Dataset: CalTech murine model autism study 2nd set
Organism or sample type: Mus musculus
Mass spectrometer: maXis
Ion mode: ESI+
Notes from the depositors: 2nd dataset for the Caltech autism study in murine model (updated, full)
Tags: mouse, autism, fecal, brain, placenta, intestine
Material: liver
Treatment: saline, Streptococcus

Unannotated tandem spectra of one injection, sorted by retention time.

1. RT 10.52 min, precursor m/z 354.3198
	99.0628;0.126
	115.9581;0.079
	116.1422;0.101
	127.0637;0.116
	127.1122;0.116
	133.9737;0.076
	135.0826;0.097
	147.0863;0.105
	164.9740;0.090
	173.1291;0.072
	211.0224;0.090
	225.2214;0.072
	243.0552;0.090
	243.0897;0.083
	253.2980;0.097
	296.2461;0.094
	331.3034;1.000
	332.3060;0.123
	335.2776;0.072
	335.3324;0.116
	350.3103;0.083
	354.3230;0.671

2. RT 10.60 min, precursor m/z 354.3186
	77.0046;0.078
	79.0212;0.077
	93.0361;0.134
	95.0173;0.091
	115.0386;0.065
	117.0744;0.098
	125.1354;0.052
	131.0877;0.187
	135.0819;0.082
	147.0822;0.141
	149.1027;0.085
	184.9545;0.066
	218.9857;0.043
	296.2790;0.048
	313.2928;0.523
	314.2960;0.103
	331.3020;1.000
	332.3065;0.295
	333.3016;0.063
	349.3123;0.128
	351.8448;0.056
	354.3213;0.693

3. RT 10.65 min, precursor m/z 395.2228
	111.0646;0.153
	173.0149;0.223
	174.9911;0.326
	177.0046;0.372
	187.0072;0.163
	189.0074;0.632
	190.0077;0.191
	191.0009;0.209
	203.0259;0.270
	205.0148;0.163
	227.0531;0.195
	313.1661;0.233
	331.1877;0.512
	349.1898;0.377
	353.2835;0.386
	354.2834;0.279
	367.1933;0.888
	368.1998;0.195
	369.1942;0.326
	370.1913;0.260
	372.2055;1.000
	393.2057;0.246

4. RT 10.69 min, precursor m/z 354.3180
	77.0035;0.114
	89.0409;0.171
	113.0524;0.094
	120.0435;0.118
	126.1630;0.098
	127.0931;0.094
	153.1517;0.135
	154.0976;0.122
	159.1213;0.110
	161.0968;0.151
	167.0865;0.106
	167.8644;0.167
	275.2344;0.098
	313.2866;0.192
	314.3013;0.139
	326.9339;0.106
	329.7427;0.094
	331.1753;0.163
	331.3055;0.666
	332.3054;0.143
	347.1618;0.151
	354.3210;1.000

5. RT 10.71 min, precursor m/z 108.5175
	77.9967;0.131
	85.0061;0.107
	85.9427;0.084
	88.0018;0.112
	96.0107;0.299
	97.0075;0.159
	98.0127;1.000
	100.0023;0.210
	105.0109;0.131

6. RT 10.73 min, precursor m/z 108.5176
	97.0098;0.310
	98.0137;1.000
	101.0048;0.225
	102.9464;0.218
	106.0151;0.528
	107.0173;0.204

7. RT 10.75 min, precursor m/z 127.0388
	84.9573;0.074
	109.0272;0.090
	116.9762;0.070
	118.9698;0.117
	127.0400;1.000

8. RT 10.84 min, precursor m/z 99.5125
	78.9954;0.500
	88.0015;0.517
	97.0112;1.000
	97.0290;0.533
	98.0077;0.550

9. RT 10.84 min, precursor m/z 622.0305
	117.0877;0.029
	175.1345;0.055
	204.9694;0.030
	233.1773;0.028
	243.9381;0.026
	274.9315;0.029
	309.9587;0.026
	329.9629;0.026
	332.9250;0.028
	351.9604;0.034
	393.9738;0.067
	411.9741;0.032
	415.9657;0.031
	455.9987;0.040
	457.9844;0.035
	475.9894;0.058
	478.9871;0.037
	540.0062;0.105
	558.0222;0.031
	573.3607;0.031
	619.3653;0.081
	622.0287;1.000

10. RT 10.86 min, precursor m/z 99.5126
	88.0071;0.418
	88.0245;0.169
	88.9954;0.124
	97.0103;1.000

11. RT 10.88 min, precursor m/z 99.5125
	88.0042;0.350
	88.0770;0.279
	97.0108;1.000
	98.0066;0.150

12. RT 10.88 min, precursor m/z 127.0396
	104.9511;0.110
	108.0458;0.097
	116.9509;0.077
	116.9725;0.074
	117.9805;0.068
	118.9661;0.052
	127.0373;1.000

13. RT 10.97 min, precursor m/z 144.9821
	117.9600;0.083
	117.9746;0.051
	121.9655;1.000
	123.9662;0.199
	127.0413;0.107
	127.0807;0.130
	131.9515;0.065
	135.9692;0.199
	144.9804;0.801

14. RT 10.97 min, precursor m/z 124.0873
	80.0513;0.133
	106.0307;0.093
	107.0306;0.121
	116.9714;0.101
	124.0889;1.000

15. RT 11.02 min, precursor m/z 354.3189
	77.0064;0.155
	97.0187;0.091
	97.1019;0.095
	99.0602;0.091
	101.0435;0.091
	116.0429;0.076
	117.0725;0.088
	135.0859;0.132
	149.0963;0.158
	180.1188;0.114
	250.9099;0.107
	263.8938;0.088
	264.2635;0.107
	313.2930;0.098
	325.8451;0.088
	331.3024;1.000
	332.3104;0.142
	338.7833;0.107
	349.3000;0.091
	349.3251;0.208
	349.7749;0.085
	354.3207;0.934

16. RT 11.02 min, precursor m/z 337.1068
	109.1040;0.081
	115.0415;0.084
	128.1052;0.055
	180.8736;0.055
	203.1471;0.120
	209.1191;0.117
	218.8712;0.094
	220.8645;0.088
	233.8562;0.088
	237.9056;0.055
	239.1391;0.065
	263.0971;0.094
	269.1302;0.065
	273.1113;0.065
	281.9062;0.075
	289.1434;0.094
	294.0679;0.058
	295.9055;0.055
	311.8751;0.062
	319.2072;0.097
	335.3179;0.065
	337.1063;1.000

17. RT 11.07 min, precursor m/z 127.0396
	103.0694;0.058
	116.9716;0.194
	117.9816;0.074
	118.9631;0.087
	127.0397;1.000

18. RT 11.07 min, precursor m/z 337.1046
	136.0048;0.073
	184.9948;0.064
	198.8812;0.092
	218.8724;0.174
	230.8714;0.110
	240.8705;0.101
	241.0010;0.083
	242.8398;0.069
	246.8807;0.092
	277.2308;0.092
	278.8085;0.119
	284.8968;0.078
	296.8801;0.078
	296.8999;0.151
	298.3088;0.106
	312.8396;0.087
	319.0755;0.151
	319.1553;0.124
	335.1882;0.156
	335.2675;0.064
	337.1020;1.000

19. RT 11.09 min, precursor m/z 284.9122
	97.0996;0.213
	103.0710;0.350
	178.1669;0.338
	210.8819;0.175
	228.8914;0.250
	230.8589;0.275
	230.8859;0.238
	233.8965;0.575
	238.8788;0.263
	241.8848;0.300
	243.2900;0.213
	258.8876;0.150
	260.9078;0.500
	260.9925;0.238
	261.8682;0.263
	261.8973;1.000
	262.9045;0.238
	263.8894;0.438
	264.0141;0.175
	281.9065;0.638
	283.1505;0.588

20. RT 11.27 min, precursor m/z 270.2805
	84.0816;0.128
	115.9660;0.083
	137.0490;0.078
	186.9520;0.093
	187.9037;0.095
	231.8694;0.043
	243.8313;0.065
	252.8299;0.050
	260.1554;0.065
	268.2619;0.053
	270.2828;1.000

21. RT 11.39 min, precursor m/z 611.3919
	81.0271;0.042
	81.9684;0.039
	87.0406;0.110
	123.0620;0.056
	172.0907;0.037
	186.1260;0.047
	229.1496;0.071
	256.1157;0.039
	258.1565;0.039
	281.0756;0.040
	283.1041;0.050
	352.7859;0.047
	385.7410;0.039
	417.2631;0.037
	475.2080;0.039
	500.0044;0.045
	588.3875;0.061
	594.9049;0.043
	608.3820;0.042
	608.9119;0.270
	609.4039;0.147
	611.3873;1.000

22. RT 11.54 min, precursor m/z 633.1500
	81.0276;0.071
	87.0423;0.321
	99.0866;0.066
	162.9028;0.082
	178.0117;0.066
	200.1245;0.118
	203.1277;0.091
	225.0446;0.130
	261.1642;0.100
	279.0848;0.068
	282.0444;0.118
	285.0108;0.112
	301.0605;0.091
	319.1623;0.077
	337.2278;0.082
	357.0716;0.121
	372.1061;0.162
	581.1544;0.068
	607.8074;0.073
	629.4092;0.068
	631.4027;0.139
	633.1540;1.000

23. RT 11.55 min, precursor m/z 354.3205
	75.0219;0.054
	85.0448;0.060
	97.0451;0.074
	99.0641;0.080
	117.0718;0.131
	121.0654;0.087
	131.0893;0.078
	143.0860;0.076
	147.0846;0.147
	172.0947;0.052
	174.9680;0.064
	295.2859;0.080
	298.3161;0.070
	310.3197;0.056
	313.2905;0.125
	331.2306;0.068
	331.3026;0.636
	332.3045;0.101
	349.3130;0.103
	351.2929;0.054
	352.0494;0.056
	354.3207;1.000

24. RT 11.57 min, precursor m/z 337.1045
	166.9848;0.054
	176.8887;0.138
	195.0830;0.074
	262.8729;0.103
	269.0991;0.093
	272.8786;0.131
	277.1827;0.061
	295.9149;0.067
	297.9075;0.045
	298.3106;1.000
	298.3606;0.061
	299.3111;0.054
	300.3236;0.077
	301.8127;0.067
	318.2547;0.074
	337.1057;0.603

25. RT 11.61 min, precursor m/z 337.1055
	143.9990;0.077
	162.1015;0.065
	173.0931;0.098
	184.9307;0.102
	195.0058;0.089
	199.8767;0.102
	225.9232;0.098
	242.8221;0.146
	270.1966;0.171
	272.9237;0.069
	273.2355;0.045
	277.1778;0.098
	292.1775;0.106
	298.2695;0.089
	298.3055;0.207
	300.8153;0.098
	303.3014;0.098
	309.8342;0.085
	313.7479;0.081
	335.1212;0.098
	337.1053;1.000

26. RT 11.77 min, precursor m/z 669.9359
	81.0306;0.035
	87.0429;0.085
	101.0973;0.029
	168.0790;0.022
	195.0191;0.022
	200.1196;0.031
	203.1239;0.031
	229.1447;0.027
	258.1666;0.022
	316.1353;0.022
	362.9389;0.023
	401.2477;0.024
	646.4288;0.035
	647.4308;0.024
	666.2554;0.034
	666.7812;0.064
	666.9507;0.194
	667.1070;0.068
	667.4548;0.186
	667.7783;0.072
	667.9592;0.092
	669.9331;1.000

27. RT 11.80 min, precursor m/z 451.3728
	148.9744;0.090
	226.8442;0.072
	228.9274;0.090
	242.8127;0.126
	248.8181;0.081
	255.1095;0.076
	285.8215;0.090
	318.8541;0.139
	350.8334;0.081
	402.7739;0.152
	407.7766;0.108
	413.2588;0.148
	414.2635;0.130
	425.2648;0.099
	443.7335;0.076
	444.4366;0.090
	448.2955;0.121
	448.9757;0.112
	449.1320;0.090
	449.1897;0.166
	449.2749;0.148
	451.3781;1.000

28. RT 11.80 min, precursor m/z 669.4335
	87.0426;0.057
	145.0840;0.023
	203.1328;0.018
	229.1519;0.039
	231.9436;0.012
	233.1692;0.016
	316.2092;0.014
	339.9947;0.016
	345.2094;0.016
	452.3755;0.012
	453.7296;0.017
	475.2938;0.012
	604.4109;0.015
	626.3987;0.015
	646.4318;0.020
	657.1746;0.015
	666.7669;0.044
	666.9595;0.146
	667.1104;0.059
	667.4457;0.120
	667.7913;0.020
	669.4302;1.000

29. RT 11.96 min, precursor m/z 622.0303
	87.0453;0.021
	157.1270;0.020
	216.1269;0.028
	246.9129;0.025
	250.9073;0.022
	282.8213;0.026
	285.9504;0.022
	309.9500;0.021
	311.2973;0.021
	331.9520;0.047
	393.9764;0.023
	413.9782;0.048
	414.9659;0.026
	475.9680;0.022
	475.9893;0.036
	477.9853;0.051
	540.0056;0.102
	558.0050;0.040
	619.3712;0.102
	620.3227;0.032
	620.3760;0.025
	622.0308;1.000

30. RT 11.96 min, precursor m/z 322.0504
	87.0456;0.133
	109.0969;0.081
	115.0350;0.059
	152.9937;0.067
	222.9857;0.059
	236.8849;0.052
	259.8933;0.067
	260.0115;0.178
	261.8397;0.074
	266.2839;0.089
	284.2981;1.000
	290.0373;0.100
	297.8804;0.056
	297.9579;0.104
	299.0846;0.085
	304.9564;0.093
	308.0354;0.393
	311.0727;0.063

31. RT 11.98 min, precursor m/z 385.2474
	102.0045;0.081
	131.0879;0.093
	145.0388;0.064
	160.9973;0.084
	161.9938;0.049
	200.8599;0.059
	219.1014;0.049
	231.0104;0.108
	273.1212;0.403
	274.1291;0.052
	275.1163;0.049
	278.0189;0.071
	327.1624;0.064
	338.3419;0.147
	342.8718;0.057
	369.2586;0.052
	379.8290;0.071
	383.1352;0.064
	383.2788;0.219
	383.3470;0.071
	383.3860;0.069
	385.2495;1.000

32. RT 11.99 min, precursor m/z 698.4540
	87.0438;0.065
	101.0959;0.011
	117.0902;0.029
	185.1452;0.011
	197.1149;0.012
	203.1281;0.024
	253.1460;0.014
	258.1666;0.012
	313.2065;0.015
	456.9771;0.011
	515.3232;0.015
	640.9198;0.011
	643.6391;0.012
	675.4509;0.025
	675.9532;0.026
	676.4667;0.016
	690.9904;0.010
	695.8813;0.017
	695.9773;0.227
	696.4745;0.075
	698.4536;1.000

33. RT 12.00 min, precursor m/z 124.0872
	123.0272;0.037
	123.0549;0.277
	124.0389;0.138
	124.0603;0.036
	124.0872;1.000

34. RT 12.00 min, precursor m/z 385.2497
	114.0927;0.133
	132.9882;0.082
	160.9968;0.107
	163.0512;0.120
	163.9639;0.077
	184.8867;0.185
	208.9112;0.090
	212.8732;0.103
	214.0103;0.116
	247.2397;0.112
	273.1249;0.464
	274.1241;0.124
	278.8433;0.082
	315.3263;0.167
	323.2416;0.116
	338.2826;0.103
	338.3445;0.271
	342.9435;0.090
	383.2339;0.090
	383.2874;0.382
	383.3814;0.082
	385.2451;1.000

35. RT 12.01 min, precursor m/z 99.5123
	79.9962;0.250
	89.0014;0.120
	96.9400;0.220
	97.0093;1.000
	98.0092;0.290

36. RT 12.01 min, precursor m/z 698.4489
	87.0432;0.043
	166.1342;0.016
	190.8276;0.018
	190.9003;0.013
	200.1243;0.017
	229.1434;0.022
	233.1695;0.020
	287.1884;0.026
	314.2079;0.015
	316.2092;0.020
	394.2401;0.013
	497.3863;0.014
	528.1768;0.013
	533.3269;0.015
	646.4340;0.016
	649.9955;0.013
	675.4486;0.060
	675.9547;0.022
	676.4548;0.017
	695.9783;0.184
	696.4799;0.144
	698.4551;1.000

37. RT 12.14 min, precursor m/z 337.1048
	81.0714;0.526
	88.0768;0.737
	134.0196;0.552
	134.9586;0.474
	147.1190;0.579
	170.1584;0.552
	178.9898;0.684
	184.8879;0.474
	190.9025;0.658
	201.8794;0.684
	206.8985;0.500
	221.9963;0.605
	230.8769;0.579
	252.2675;1.000
	252.9062;0.552
	254.2431;0.605
	257.0635;0.763
	257.9217;0.658
	263.0627;0.658
	268.9048;0.552
	294.9119;0.894
	295.8886;0.631

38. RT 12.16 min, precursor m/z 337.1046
	82.9411;0.104
	85.0994;0.135
	107.9678;0.140
	111.1166;0.187
	135.0059;0.135
	184.8937;0.150
	186.8808;0.181
	195.8717;0.088
	205.8869;0.109
	213.9046;0.150
	247.8858;0.161
	279.1231;0.145
	279.2273;0.093
	281.8895;0.109
	294.8838;0.166
	306.9117;0.119
	324.2184;0.109
	335.1875;0.140
	335.3070;0.073
	337.1088;1.000

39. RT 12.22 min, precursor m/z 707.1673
	87.0445;0.338
	88.0471;0.062
	117.0902;0.173
	167.0541;0.077
	175.1375;0.132
	225.0466;0.132
	233.1805;0.081
	247.1730;0.065
	274.0957;0.067
	291.2188;0.069
	299.0701;0.074
	355.0758;0.136
	356.0691;0.085
	372.0970;0.124
	373.1003;0.110
	447.1174;0.088
	663.4695;0.085
	703.8348;0.088
	704.1575;0.124
	704.4999;0.095
	705.4808;0.117
	707.1735;1.000

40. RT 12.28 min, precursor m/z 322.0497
	116.9698;0.093
	140.9025;0.101
	152.9982;0.089
	167.0122;0.101
	178.9254;0.077
	189.0368;0.093
	210.8872;0.085
	215.0361;0.105
	217.9931;0.089
	224.0781;0.097
	230.0056;0.097
	245.9950;0.077
	249.8686;0.089
	252.8798;0.149
	260.0125;0.125
	278.0229;0.194
	281.0783;0.097
	283.1134;0.109
	284.9084;0.097
	290.0247;0.089
	308.0393;0.472
	322.0477;1.000

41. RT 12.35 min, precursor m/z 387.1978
	80.9470;0.184
	96.0890;0.081
	98.9846;0.094
	186.9067;0.081
	188.0387;0.090
	205.0067;0.108
	216.8940;0.121
	217.1277;0.099
	249.1507;0.099
	260.9081;0.121
	275.0448;0.076
	313.1726;0.094
	326.7988;0.103
	340.3721;0.081
	348.8106;0.144
	362.7097;0.085
	365.7811;0.112
	368.0009;0.117
	385.0688;0.090
	385.2446;0.233
	385.2752;0.287
	387.2002;1.000

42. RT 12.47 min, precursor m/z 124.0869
	84.0554;0.026
	124.0870;1.000

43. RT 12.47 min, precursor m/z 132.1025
	86.0946;0.695
	88.0021;0.183
	97.0059;0.193
	109.0168;0.056
	109.1418;0.085
	115.0378;0.099
	115.9640;0.399
	116.9669;0.136
	120.0245;0.141
	121.0215;0.108
	121.9683;0.282
	128.9101;0.089
	132.1051;1.000

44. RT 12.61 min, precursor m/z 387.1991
	80.9491;0.059
	98.1042;0.061
	125.1294;0.070
	180.1129;0.070
	190.9000;0.059
	221.0778;0.059
	269.8794;0.063
	274.8121;0.103
	298.2871;0.063
	338.3349;0.054
	339.3566;0.063
	341.1886;0.054
	342.7689;0.122
	346.1260;0.068
	363.0004;0.063
	375.0133;0.091
	379.8387;0.059
	385.0898;0.052
	385.2111;0.122
	385.2605;0.204
	385.2870;0.302
	387.1996;1.000

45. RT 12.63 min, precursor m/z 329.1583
	80.9471;0.075
	162.9036;0.072
	171.1034;0.094
	183.0841;0.072
	222.9092;0.094
	235.8897;0.075
	245.8773;0.068
	255.9103;0.065
	259.8925;0.075
	266.0630;0.088
	266.8861;0.065
	271.0937;0.065
	279.9063;0.065
	281.9008;0.150
	282.2830;0.062
	284.8169;0.085
	285.1162;0.065
	286.9621;0.085
	303.9239;0.065
	304.9178;0.065
	327.1687;0.094
	329.1559;1.000

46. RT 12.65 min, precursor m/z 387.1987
	80.9454;0.070
	115.9618;0.063
	117.9792;0.077
	121.0705;0.112
	169.0321;0.095
	217.0652;0.105
	251.9098;0.063
	259.1118;0.070
	275.1604;0.098
	309.7783;0.084
	318.8863;0.081
	339.1915;0.088
	341.1915;0.088
	342.7638;0.095
	343.2049;0.144
	343.2749;0.112
	349.2725;0.091
	353.0253;0.077
	385.2557;0.477
	385.2942;0.333
	385.3454;0.102
	387.2006;1.000

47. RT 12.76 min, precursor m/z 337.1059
	80.9455;0.237
	138.0555;0.075
	157.1213;0.050
	163.9028;0.045
	182.9021;0.106
	184.8930;0.078
	196.8688;0.042
	198.8638;0.053
	223.8839;0.056
	242.8530;0.047
	262.8815;0.056
	279.2485;0.103
	301.2909;0.050
	312.9015;0.070
	324.2377;0.078
	335.1860;0.064
	337.1055;1.000

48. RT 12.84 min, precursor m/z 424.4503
	82.9464;0.023
	116.9940;0.025
	148.1208;0.020
	162.8958;0.029
	169.9829;0.024
	172.1730;0.020
	200.1983;0.056
	221.0744;0.021
	227.0810;0.020
	228.2298;0.017
	254.8271;0.022
	256.2635;0.053
	257.2693;0.016
	267.0379;0.023
	285.7871;0.026
	311.1178;0.016
	322.7889;0.019
	348.8206;0.025
	361.7905;0.020
	383.1700;0.018
	384.8412;0.020
	424.4514;1.000

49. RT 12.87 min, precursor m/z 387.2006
	82.9442;0.050
	103.0100;0.084
	116.9716;0.065
	139.0243;0.074
	149.0266;0.089
	184.8849;0.062
	202.8427;0.077
	216.9312;0.108
	248.8592;0.055
	260.9440;0.048
	284.8183;0.062
	303.8192;0.060
	322.9903;0.045
	330.3267;0.115
	339.1841;0.057
	341.1993;0.232
	342.7747;0.043
	348.2076;0.045
	385.1246;0.050
	385.1753;0.136
	385.2556;0.399
	387.2012;1.000

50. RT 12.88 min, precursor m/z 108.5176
	97.0113;0.114
	99.5109;0.704
	106.0131;0.211
	108.5166;1.000

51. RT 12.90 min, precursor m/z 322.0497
	82.9412;0.057
	150.1102;0.083
	169.9786;0.083
	190.9041;0.067
	201.0525;0.053
	215.0338;0.077
	215.9763;0.060
	221.1849;0.073
	237.0772;0.057
	240.9866;0.053
	260.0076;0.147
	273.9854;0.053
	278.0225;0.247
	281.1740;0.113
	283.2825;0.067
	290.0053;0.090
	301.8953;0.123
	308.0089;0.067
	308.0374;0.267
	320.1049;0.067
	320.1278;0.073
	322.0476;1.000

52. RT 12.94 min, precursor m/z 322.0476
	87.0457;0.113
	136.0054;0.070
	149.0580;0.139
	190.9023;0.087
	198.9464;0.109
	199.9979;0.148
	209.8720;0.117
	213.9758;0.130
	215.0372;0.309
	215.9847;0.091
	231.9058;0.091
	245.9978;0.122
	252.8777;0.091
	260.0105;0.122
	275.2386;0.091
	277.9984;0.196
	278.0186;0.204
	308.0317;1.000
	309.0297;0.083
	320.1889;0.070
	320.2910;0.078
	322.0504;0.730

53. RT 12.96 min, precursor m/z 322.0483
	140.0014;0.040
	153.9854;0.058
	157.9824;0.072
	167.0076;0.061
	184.8814;0.054
	212.9902;0.047
	215.9852;0.040
	226.8786;0.043
	230.0011;0.047
	230.9794;0.056
	233.9088;0.056
	245.9995;0.175
	248.0154;0.101
	258.9122;0.076
	260.0115;0.049
	265.2527;0.054
	278.0188;0.177
	279.0054;0.061
	298.1071;0.049
	308.0361;0.240
	309.0377;0.054
	322.0497;1.000

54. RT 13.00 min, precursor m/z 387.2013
	80.9472;0.176
	82.9455;0.076
	134.9983;0.081
	162.8736;0.081
	218.9205;0.055
	222.1475;0.055
	233.8739;0.058
	295.1967;0.094
	298.0959;0.068
	319.0742;0.071
	324.7826;0.052
	339.9715;0.063
	341.1018;0.047
	343.7845;0.052
	346.8248;0.045
	353.2799;0.068
	361.7902;0.063
	367.1331;0.052
	385.2144;0.052
	385.2591;0.536
	385.2922;0.370
	387.1991;1.000

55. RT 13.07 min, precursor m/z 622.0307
	90.9748;0.022
	121.9974;0.024
	140.0679;0.027
	177.1696;0.030
	198.0848;0.030
	227.9632;0.027
	233.1086;0.025
	268.0105;0.022
	274.9284;0.024
	289.9400;0.054
	332.9194;0.037
	350.7725;0.030
	351.9503;0.026
	393.9777;0.045
	411.9721;0.029
	432.7269;0.023
	454.9200;0.023
	603.7538;0.027
	618.5830;0.027
	619.3616;0.135
	620.3868;0.045
	622.0261;1.000

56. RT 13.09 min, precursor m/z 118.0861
	97.0119;0.048
	118.0872;1.000

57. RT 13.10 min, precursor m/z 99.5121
	74.9239;0.507
	83.9945;0.406
	88.0035;0.377
	98.0073;1.000

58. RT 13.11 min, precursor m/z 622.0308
	168.0091;0.029
	225.9409;0.049
	232.9218;0.042
	247.9304;0.031
	250.9142;0.028
	252.8713;0.028
	290.9272;0.034
	309.9667;0.047
	349.9358;0.029
	349.9696;0.041
	352.0233;0.030
	443.2832;0.028
	453.7530;0.028
	475.9914;0.045
	477.9841;0.085
	515.3287;0.031
	540.0027;0.070
	558.0204;0.038
	618.4063;0.033
	619.3638;0.175
	620.3785;0.089
	622.0291;1.000

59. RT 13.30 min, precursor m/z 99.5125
	83.9942;0.053
	88.0041;0.438
	89.9433;0.057
	92.9453;0.091
	96.0091;0.112
	97.0106;1.000
	97.0382;0.021
	97.0807;0.023
	98.0085;0.148

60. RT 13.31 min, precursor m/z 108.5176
	86.0051;0.112
	87.0040;1.000
	94.0224;0.105
	96.0099;0.640
	97.0077;0.259
	98.0148;0.799
	98.1329;0.051
	99.9498;0.054
	100.0157;0.112
	106.0144;0.221

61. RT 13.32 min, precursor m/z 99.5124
	74.9371;0.032
	78.9993;0.094
	86.9127;0.099
	87.0045;0.143
	87.1122;0.074
	88.0038;0.233
	89.0031;0.205
	90.9462;0.055
	92.9467;0.053
	96.0100;0.233
	97.0092;1.000
	98.0086;0.113

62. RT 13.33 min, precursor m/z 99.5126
	74.9364;0.035
	77.9967;0.045
	79.0004;0.064
	87.0042;0.356
	88.0039;0.258
	89.0004;0.056
	96.0076;0.140
	97.0102;1.000
	98.0066;0.354

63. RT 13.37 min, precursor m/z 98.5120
	74.9362;0.026
	87.0040;1.000
	88.0036;0.126
	90.9489;0.027
	92.9482;0.042
	95.0084;0.147
	96.0089;0.863
	97.0107;0.204
